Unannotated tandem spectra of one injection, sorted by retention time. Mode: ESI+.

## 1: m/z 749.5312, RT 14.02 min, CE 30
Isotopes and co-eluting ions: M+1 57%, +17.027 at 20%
|m/e|I|
|---:|---:|
|525.8461|1.000|
|541.9302|0.968|
|471.7433|0.809|
|174.4910|0.793|
|134.3326|0.786|
|58.8141|0.693|

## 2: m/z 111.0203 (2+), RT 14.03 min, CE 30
|m/e|I|
|---:|---:|
|96.4585|1.000|
|106.8386|0.930|
|71.7306|0.903|
|107.5797|0.860|
|214.0206|0.848|
|60.6405|0.845|
|188.3661|0.821|
|84.9267|0.791|
|53.9025|0.754|
|74.7824|0.746|

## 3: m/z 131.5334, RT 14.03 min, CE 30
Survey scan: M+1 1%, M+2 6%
|m/e|I|
|---:|---:|
|117.5386|1.000|
|79.1381|0.933|
|126.2218|0.914|
|82.7880|0.906|
|56.5072|0.868|
|54.0012|0.819|
|51.7587|0.787|

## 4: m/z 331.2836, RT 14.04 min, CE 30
|m/e|I|
|---:|---:|
|89.0398|1.000|
|86.3477|0.980|
|54.3192|0.931|
|60.3808|0.877|

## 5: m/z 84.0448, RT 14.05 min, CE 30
|m/e|I|
|---:|---:|
|79.4226|1.000|
|75.6096|0.978|
|75.9710|0.820|
|60.4235|0.791|

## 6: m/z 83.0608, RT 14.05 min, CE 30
|m/e|I|
|---:|---:|
|71.5611|1.000|
|79.7533|0.991|
|58.6464|0.949|
|68.6253|0.931|
|52.2821|0.903|
|53.1859|0.902|
|52.8962|0.869|

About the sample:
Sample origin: Mus musculus
MS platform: Thermo Q Exactive Orbitrap
Material: kidney
Treatment: unilateral ischemia-reperfusion (UIR)
Method: positive mode
Strain: C57BL/6
Time: day 21 after surgery
This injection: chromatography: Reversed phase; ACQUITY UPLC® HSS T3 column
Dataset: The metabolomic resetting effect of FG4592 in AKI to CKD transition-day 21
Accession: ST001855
